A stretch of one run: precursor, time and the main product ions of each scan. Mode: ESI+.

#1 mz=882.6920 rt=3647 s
306.000:56,
464.463:61,
478.509:100,
492.521:79,
504.415:51,
577.640:96,
702.546:28,
822.528:51,
823.790:97,
864.932:35

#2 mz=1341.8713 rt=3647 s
710.197:27,
746.699:25,
936.368:25,
959.836:35,
1124.870:28,
1203.931:40,
1271.340:49,
1280.641:28,
1298.135:29,
1324.055:100

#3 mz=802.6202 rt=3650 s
183.998:100,
185.009:5,
414.447:8,
509.476:5,
661.633:13,
679.586:7,
759.553:100

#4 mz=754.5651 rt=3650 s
95.084:17,
120.965:17,
121.100:18,
135.115:13,
164.006:23,
271.239:16,
294.312:21,
363.285:100,
391.315:17,
392.287:33

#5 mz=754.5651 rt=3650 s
386.316:6,
387.334:5,
414.375:8,
415.352:6,
590.466:4,
630.592:7,
709.705:13,
710.602:100,
711.677:3,
735.808:4

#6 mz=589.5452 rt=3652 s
93.069:31,
95.084:100,
97.100:51,
107.084:31,
109.100:62,
121.100:77,
123.115:25,
135.115:68,
149.130:31,
307.295:33

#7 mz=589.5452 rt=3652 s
251.229:74,
265.276:100,
283.241:28,
325.258:54,
356.354:41,
515.475:48,
559.542:32,
561.421:31,
567.222:61,
571.677:64

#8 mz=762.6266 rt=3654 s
184.052:100,
185.084:36,
186.127:5,
295.360:19,
392.366:4,
524.728:4,
616.740:9,
621.774:5,
638.713:34,
735.041:8

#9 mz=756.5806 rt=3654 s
95.084:20,
97.100:16,
109.100:14,
121.100:13,
135.115:12,
184.071:19,
292.296:26,
339.285:18,
367.316:100,
390.272:18

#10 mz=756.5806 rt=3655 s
184.033:15,
292.182:16,
338.369:42,
390.239:12,
472.285:18,
505.363:18,
697.610:100,
737.755:12

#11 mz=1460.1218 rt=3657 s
339.313:11,
392.304:42,
393.350:14,
589.645:15,
590.643:14,
730.596:94,
731.608:100,
953.750:8,
980.907:13,
981.913:34

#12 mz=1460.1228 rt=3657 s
339.339:10,
364.269:10,
367.358:3,
392.292:34,
589.610:18,
712.670:5,
730.566:100,
952.885:8,
980.888:25

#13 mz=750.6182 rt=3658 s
183.999:100,
185.071:15,
603.879:4,
625.595:10,
626.776:6

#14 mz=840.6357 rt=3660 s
184.122:100,
473.379:5,
517.373:3,
518.430:6,
655.703:8,
657.669:7,
817.299:6,
823.134:13

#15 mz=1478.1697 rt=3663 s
393.288:10,
606.623:12,
706.824:12,
718.452:10,
732.681:25,
746.912:13,
748.722:100,
760.736:10,
772.740:18,
1419.277:12

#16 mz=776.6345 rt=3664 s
183.979:100,
184.963:29,
185.954:14,
652.688:7,
733.498:5

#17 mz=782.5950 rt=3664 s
95.084:5,
109.100:4,
124.998:3,
146.980:42,
184.071:100,
236.234:12,
295.315:3,
358.306:4,
390.303:4,
723.520:6

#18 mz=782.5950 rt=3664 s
184.111:5,
599.704:12,
602.744:11,
641.680:27,
723.575:100,
724.718:8

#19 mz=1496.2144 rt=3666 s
746.695:8,
747.758:12,
748.667:100,
749.651:14,
750.642:4,
762.675:18,
931.732:8,
1437.302:4

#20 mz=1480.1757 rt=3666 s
707.867:19,
720.710:64,
732.795:56,
734.750:78,
746.694:79,
748.732:100,
750.581:19,
760.771:77,
774.809:25,
1421.307:23

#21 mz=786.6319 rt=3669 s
184.016:100,
494.423:6,
518.414:8,
565.698:8,
662.646:10,
727.546:38,
728.275:9

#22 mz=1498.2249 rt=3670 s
748.670:90,
749.655:100,
750.651:19,
762.673:15,
763.688:17,
764.689:3,
931.690:7,
932.725:10,
1438.175:5

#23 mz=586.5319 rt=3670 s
203.238:23,
399.180:40,
445.419:44,
526.976:63,
554.838:100,
568.351:14,
569.480:21

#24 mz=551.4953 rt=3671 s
95.084:100,
97.100:29,
109.100:64,
111.115:11,
123.115:35,
137.131:15,
151.146:7,
221.223:7,
239.233:26,
551.495:65

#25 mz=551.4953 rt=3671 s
137.143:8,
151.117:4,
221.239:17,
309.360:4,
495.342:100,
496.216:3

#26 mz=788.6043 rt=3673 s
184.039:100,
198.000:12,
292.190:18,
373.418:11,
428.243:8,
448.388:6,
479.389:10,
520.433:12,
642.762:6,
664.630:19

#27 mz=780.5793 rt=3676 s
95.084:8,
119.084:8,
121.100:9,
184.071:21,
294.312:16,
322.342:8,
361.269:21,
389.300:100,
392.287:22,
420.319:8

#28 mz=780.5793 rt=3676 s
389.383:46,
392.375:100,
420.397:34,
492.450:30,
639.606:6,
721.525:53,
737.662:30,
750.731:13,
751.792:6,
762.688:52

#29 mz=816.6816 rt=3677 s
184.071:100,
185.074:24,
186.075:12

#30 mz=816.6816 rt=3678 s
184.000:100,
185.134:31,
185.967:19,
492.494:4,
631.605:9,
675.657:4,
757.505:54,
759.578:11,
773.630:6,
798.745:18

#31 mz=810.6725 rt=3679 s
184.050:10,
385.400:9,
627.664:10,
628.731:10,
629.673:20,
630.695:100,
647.082:9,
647.922:12,
648.689:36,
751.633:63

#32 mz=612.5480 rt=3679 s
95.084:14,
97.100:5,
109.100:8,
123.115:4,
131.069:5,
221.083:4,
239.234:3,
264.265:100,
357.063:8,
594.571:8

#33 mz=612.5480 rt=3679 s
264.234:100,
299.260:15,
313.302:17,
339.339:10,
357.124:8,
387.442:57,
388.323:88,
577.656:16,
594.712:14,
595.494:14

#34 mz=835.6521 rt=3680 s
146.980:12,
184.071:4,
652.591:100,
776.582:37,
835.657:4

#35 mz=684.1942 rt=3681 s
149.043:44,
221.082:48,
225.040:38,
239.092:20,
285.007:30,
299.058:19,
341.014:80,
355.066:54,
359.024:100,
429.083:23

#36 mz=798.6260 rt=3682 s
184.038:100,
184.847:5,
591.707:6,
614.570:5,
618.875:7,
636.727:4,
657.442:6,
738.835:17,
739.656:74,
794.242:3

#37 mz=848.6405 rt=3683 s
184.013:100,
492.441:3,
538.603:3,
665.579:5,
787.996:3,
788.790:12,
789.611:77

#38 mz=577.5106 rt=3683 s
95.084:83,
97.100:38,
109.100:60,
111.116:16,
121.100:29,
123.115:30,
135.115:27,
239.234:16,
265.249:24,
577.511:100

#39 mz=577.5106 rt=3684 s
122.858:11,
138.145:11,
165.052:11,
247.269:16,
265.274:100,
322.309:25,
349.391:18,
454.285:10,
560.720:11,
571.383:9

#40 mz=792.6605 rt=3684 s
184.071:9,
252.265:11,
264.265:100,
282.275:11,
614.614:4

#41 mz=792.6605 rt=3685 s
264.248:46,
600.651:4,
612.634:100,
614.680:14,
630.662:29

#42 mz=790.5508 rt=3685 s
184.020:94,
185.046:63,
297.351:8,
429.401:8,
462.675:11,
492.525:26,
605.676:97,
650.447:9,
731.575:83,
747.702:100

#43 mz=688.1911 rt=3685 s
149.043:45,
221.081:38,
223.077:31,
343.011:74,
344.012:32,
357.063:55,
360.024:34,
361.021:100,
362.021:42,
363.019:37

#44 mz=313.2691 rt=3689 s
95.084:11,
97.100:4,
103.074:2,
109.100:8,
111.116:1,
123.115:5,
137.131:2,
239.233:4,
257.244:12,
313.269:100

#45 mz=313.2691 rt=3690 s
123.099:11,
125.042:9,
137.093:16,
139.114:5,
165.208:5,
187.239:5,
221.197:14,
239.279:100,
257.313:89

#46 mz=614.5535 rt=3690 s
95.085:15,
109.099:13,
133.083:11,
248.232:11,
250.249:23,
260.920:9,
262.248:16,
264.265:100,
265.269:37,
266.284:23

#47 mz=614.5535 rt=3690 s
262.263:17,
264.277:100,
266.275:81,
366.439:15,
378.449:50,
579.651:15,
584.605:15,
586.262:16,
596.568:83,
597.488:14

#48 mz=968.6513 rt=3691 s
264.311:21,
494.781:26,
626.703:60,
644.647:100,
698.744:20,
708.733:27,
764.416:19,
806.627:22,
949.880:26,
951.836:22

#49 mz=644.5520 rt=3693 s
189.034:18,
255.186:26,
278.297:17,
294.199:13,
396.448:23,
459.432:61,
532.441:24,
553.608:24,
585.588:27,
626.559:100

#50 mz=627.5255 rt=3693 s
121.100:7,
171.114:7,
199.145:9,
213.161:13,
227.176:15,
269.223:23,
283.238:14,
293.222:40,
311.233:100,
627.525:92

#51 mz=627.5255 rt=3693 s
269.163:10,
293.309:9,
311.239:19,
313.282:10,
327.146:8,
339.336:55,
341.391:100,
385.350:26,
535.617:17,
609.604:19

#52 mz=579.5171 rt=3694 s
93.069:13,
95.084:100,
96.088:28,
97.100:38,
109.100:60,
110.103:20,
111.115:14,
121.100:29,
123.115:25,
135.115:26

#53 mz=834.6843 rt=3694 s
184.127:7,
651.575:30,
672.444:6,
693.556:6,
748.443:5,
752.544:5,
775.660:100,
776.814:31,
777.599:5,
791.596:10

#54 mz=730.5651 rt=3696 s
95.084:5,
97.100:3,
109.100:3,
121.100:4,
135.115:4,
294.312:8,
339.285:100,
364.256:4,
367.316:23,
392.287:17

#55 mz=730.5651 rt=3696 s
339.345:19,
364.380:8,
367.348:4,
392.338:100,
712.700:11

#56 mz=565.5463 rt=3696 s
95.084:43,
109.100:36,
239.233:25,
281.292:30,
282.275:100,
299.302:53,
309.322:23,
310.306:97,
327.332:44,
565.552:66

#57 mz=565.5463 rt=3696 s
127.126:16,
141.169:35,
155.107:41,
169.206:84,
183.180:69,
253.307:100,
281.256:39,
297.363:65,
311.958:16,
558.520:25

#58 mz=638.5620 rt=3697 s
283.259:100,
310.306:41,
311.288:92,
353.349:8,
354.321:4,
354.358:7,
355.335:7,
371.360:6,
372.362:6

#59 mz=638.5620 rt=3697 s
283.218:96,
311.227:100,
339.255:20,
353.364:18,
354.415:20,
356.417:5,
582.365:6,
603.636:15,
620.709:91,
621.566:20

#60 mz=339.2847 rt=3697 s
95.084:14,
97.100:10,
109.100:10,
111.115:4,
121.100:11,
135.115:11,
149.130:5,
247.239:5,
265.249:7,
339.285:100

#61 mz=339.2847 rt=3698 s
83.067:7,
109.103:10,
121.131:12,
123.094:8,
135.061:20,
149.149:16,
151.138:7,
163.186:20,
247.194:66,
265.242:100

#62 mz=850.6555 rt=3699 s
183.964:100,
185.096:13,
208.026:4,
494.448:3,
537.761:6,
569.195:3,
667.474:3,
791.520:46,
841.233:5,
842.361:5

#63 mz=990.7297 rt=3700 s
426.094:100,
566.461:17,
784.731:16,
930.804:52,
931.903:28,
932.688:31,
971.983:40,
972.768:45,
973.848:23,
990.721:56

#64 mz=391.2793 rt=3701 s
201.196:61,
215.178:30,
231.268:19,
292.302:100,
374.346:62

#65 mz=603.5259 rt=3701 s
95.084:49,
97.100:28,
109.100:37,
121.100:30,
123.115:15,
135.115:31,
149.130:17,
247.239:15,
265.249:34,
603.526:100

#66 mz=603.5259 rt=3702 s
149.126:10,
151.118:8,
163.101:10,
247.190:21,
265.217:100,
266.187:8,
321.287:46,
339.339:34,
529.520:38,
547.582:11

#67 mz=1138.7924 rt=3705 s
330.952:34,
492.519:20,
553.273:30,
775.017:24,
775.934:18,
856.317:36,
965.584:20,
979.081:20,
1079.733:54,
1120.746:100

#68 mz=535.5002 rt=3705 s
93.069:5,
95.084:31,
97.100:100,
107.084:6,
109.100:20,
111.115:42,
121.100:12,
123.115:10,
135.115:10,
137.130:5

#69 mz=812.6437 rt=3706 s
184.009:27,
619.758:6,
620.711:9,
630.767:11,
631.692:21,
632.683:100,
649.763:7,
650.653:31,
753.555:61,
795.088:9

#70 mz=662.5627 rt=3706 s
95.084:16,
109.100:8,
119.084:5,
184.071:8,
203.176:7,
269.224:15,
287.235:8,
341.301:100,
361.267:8,
447.213:6

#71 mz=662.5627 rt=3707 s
183.994:20,
265.257:57,
266.282:21,
323.246:36,
341.338:100,
588.734:29,
604.640:23,
627.513:25,
644.517:25,
645.590:75

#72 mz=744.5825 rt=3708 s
184.098:100,
268.290:17,
406.763:15,
482.344:17,
528.490:26,
615.750:32,
647.796:25,
663.045:31,
726.532:26,
727.705:15

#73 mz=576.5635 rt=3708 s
95.084:59,
97.100:26,
109.100:47,
121.100:19,
123.115:23,
135.115:24,
239.233:27,
264.265:100,
265.249:42,
282.275:19

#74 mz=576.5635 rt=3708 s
135.073:5,
239.285:30,
247.303:17,
264.253:90,
265.258:72,
313.294:7,
321.305:11,
546.656:17,
558.618:100,
559.711:6

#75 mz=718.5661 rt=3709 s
184.069:55,
246.222:32,
360.225:49,
378.225:23,
573.530:41,
601.583:82,
631.873:19,
670.418:57,
696.946:100,
699.718:78

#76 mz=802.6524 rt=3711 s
183.991:100,
184.964:18,
186.039:6,
661.680:7,
759.662:17,
802.651:16

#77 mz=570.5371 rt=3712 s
265.213:100,
444.693:37,
559.073:63

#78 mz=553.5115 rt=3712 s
95.084:41,
97.100:100,
109.100:25,
111.115:54,
211.202:28,
237.217:28,
268.296:31,
269.299:34,
285.239:66,
311.254:56

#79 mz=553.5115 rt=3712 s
283.088:5,
466.421:8,
495.246:9,
496.500:47,
497.382:100,
498.519:5,
509.566:10,
523.161:7,
535.545:8,
553.508:61

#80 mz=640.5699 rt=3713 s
280.325:14,
283.312:100,
285.266:17,
307.289:21,
311.362:45,
312.316:39,
371.397:17,
494.414:12,
594.857:14,
622.713:90

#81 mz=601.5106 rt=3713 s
95.084:23,
109.100:16,
121.100:13,
145.099:11,
271.238:38,
285.218:10,
289.249:13,
313.270:34,
509.464:14,
601.510:100

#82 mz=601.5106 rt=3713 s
271.270:88,
285.234:14,
289.282:15,
313.242:100,
314.389:16,
491.548:35,
509.555:79,
510.481:19,
527.542:13,
584.747:15

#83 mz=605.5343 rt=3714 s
95.084:77,
97.100:44,
109.100:55,
111.115:21,
121.100:47,
123.115:22,
135.115:44,
265.249:26,
266.252:25,
605.535:100

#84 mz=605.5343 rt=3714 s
247.227:19,
249.257:8,
265.178:100,
266.230:33,
267.222:31,
321.251:19,
322.361:14,
323.308:8,
340.340:7,
531.573:22

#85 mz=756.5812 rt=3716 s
95.084:18,
109.100:14,
184.071:19,
337.269:37,
339.285:13,
364.257:15,
365.301:100,
367.316:42,
392.287:22,
393.332:91

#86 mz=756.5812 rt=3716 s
364.287:24,
500.278:10,
555.780:13,
587.780:9,
632.652:29,
696.656:19,
697.621:100,
712.976:34,
737.665:18,
738.746:25

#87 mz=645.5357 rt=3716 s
95.084:43,
119.084:45,
189.161:50,
203.177:73,
269.223:69,
270.226:58,
287.233:100,
288.236:100,
341.301:67,
342.304:62

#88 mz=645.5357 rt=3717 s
203.221:7,
269.177:12,
270.279:12,
287.180:38,
288.219:43,
341.308:31,
342.310:39,
343.204:4,
362.367:10,
628.590:100

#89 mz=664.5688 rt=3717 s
309.364:17,
311.328:13,
551.577:4,
552.415:9,
607.652:12,
608.482:100,
628.627:4,
646.729:24,
647.700:5

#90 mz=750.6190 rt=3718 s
184.041:100,
185.013:25,
186.027:11

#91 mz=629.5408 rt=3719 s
95.084:11,
173.130:10,
187.146:9,
201.161:22,
215.176:19,
295.238:21,
313.248:100,
331.258:10,
387.284:28,
629.540:85

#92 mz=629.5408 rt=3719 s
215.219:9,
295.187:22,
313.201:68,
341.345:11,
342.284:15,
343.341:10,
387.307:74,
389.255:80,
537.599:12,
611.556:100

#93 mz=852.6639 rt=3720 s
183.985:100,
185.008:25,
186.119:6,
565.505:5,
566.576:5,
669.633:8,
793.624:60,
809.808:5,
834.832:3,
843.383:7

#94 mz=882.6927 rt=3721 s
464.341:25,
492.490:40,
504.510:20,
546.454:20,
697.757:24,
699.619:100,
800.586:32,
823.650:34,
825.217:21,
864.058:24

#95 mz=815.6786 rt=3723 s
184.024:100,
185.021:21,
186.165:5,
717.672:5,
756.511:16,
797.794:20

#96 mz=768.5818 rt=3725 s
184.093:35,
347.349:13,
370.420:4,
709.525:100,
712.341:6,
742.406:9,
747.225:10

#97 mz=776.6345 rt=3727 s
184.019:100,
185.007:29,
185.998:12

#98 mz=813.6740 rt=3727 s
184.010:100,
185.015:11,
755.525:6,
796.710:23

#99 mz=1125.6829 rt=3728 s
772.898:3,
843.156:5,
899.477:45,
955.669:92,
1011.707:100,
1067.665:45

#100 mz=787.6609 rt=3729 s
184.007:68,
492.423:3,
641.624:5,
663.678:18,
675.344:11,
728.559:6,
731.287:100,
732.257:18,
769.814:12

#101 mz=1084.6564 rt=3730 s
637.722:10,
788.674:11,
811.741:12,
832.457:9,
1001.025:9,
1011.528:13,
1025.832:15,
1037.348:23,
1067.391:100,
1068.059:35

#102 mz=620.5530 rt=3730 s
450.062:6,
525.093:21,
526.097:100,
527.101:18

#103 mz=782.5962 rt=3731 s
95.084:11,
146.980:32,
184.071:100,
294.312:8,
391.315:46,
392.287:9,
393.331:12,
419.346:11,
577.501:7,
599.489:8

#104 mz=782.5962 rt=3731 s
578.849:13,
599.529:12,
684.856:11,
723.686:100,
724.394:18,
752.744:15,
759.641:12,
765.970:8,
767.340:7,
770.956:10

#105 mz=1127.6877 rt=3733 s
900.472:8,
901.611:28,
956.711:21,
957.639:50,
1011.656:10,
1012.987:19,
1013.691:100,
1067.907:20,
1069.802:43,
1110.158:8

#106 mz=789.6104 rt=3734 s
184.143:67,
185.070:8,
348.370:20,
450.313:6,
677.304:15,
691.534:6,
730.313:7,
732.390:16,
733.448:100,
760.099:8

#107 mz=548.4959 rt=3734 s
107.048:100,
149.058:39,
163.110:12,
193.011:4,
219.171:5,
305.134:8,
306.139:9

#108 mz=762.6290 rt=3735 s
183.962:100,
184.932:5,
186.057:5,
322.376:30,
448.427:6,
617.636:9,
638.695:6,
639.621:16,
664.840:3,
744.780:4

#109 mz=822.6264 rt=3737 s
184.040:12,
639.743:3,
642.746:19,
660.822:7,
681.901:3,
763.609:100,
779.578:5

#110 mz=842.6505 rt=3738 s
184.067:100,
719.801:10,
731.599:14,
751.577:17,
783.682:36,
787.436:26,
812.894:8,
815.486:7,
824.080:11,
824.975:10

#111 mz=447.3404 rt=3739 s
149.021:100,
222.022:3,
349.361:16,
361.102:4

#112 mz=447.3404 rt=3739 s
348.403:100,
371.419:27,
429.386:88

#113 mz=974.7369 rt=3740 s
547.567:8,
628.570:3,
632.791:36,
648.705:4,
651.018:6,
683.265:4,
703.756:4,
934.947:3,
956.824:100,
959.311:5

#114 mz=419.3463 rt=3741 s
107.048:100,
121.063:5,
149.021:15,
149.058:5,
322.344:3

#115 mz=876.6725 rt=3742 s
184.086:100,
494.520:26,
556.509:23,
589.659:29,
591.621:26,
693.661:28,
816.834:68,
817.720:80,
860.001:23,
860.941:30

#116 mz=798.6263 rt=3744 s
184.015:41,
510.514:4,
532.750:7,
615.986:4,
636.007:3,
738.620:14,
739.636:100,
780.910:4,
783.274:6

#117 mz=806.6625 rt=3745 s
146.980:11,
184.071:90,
252.265:11,
264.265:100,
278.280:82,
282.275:10,
322.343:14,
387.284:74,
420.318:18,
492.375:11

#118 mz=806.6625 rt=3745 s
264.311:25,
387.281:11,
420.375:39,
492.409:9,
626.727:100,
628.848:27,
644.663:49,
747.567:28,
763.711:31,
788.926:8

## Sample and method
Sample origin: Homo sapiens
Acquired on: LTQ Orbitrap Velos
Strain: Calu-3
Method: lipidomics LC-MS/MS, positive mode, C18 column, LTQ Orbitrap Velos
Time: 7 h
Extract: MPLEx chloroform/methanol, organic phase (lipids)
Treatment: pandemic H1N1 influenza virus (Cal04)
Material: cultured lung cells, lipid extract
Dataset: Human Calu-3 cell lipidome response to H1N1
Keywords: omics, lipidomics, H7N9
Repository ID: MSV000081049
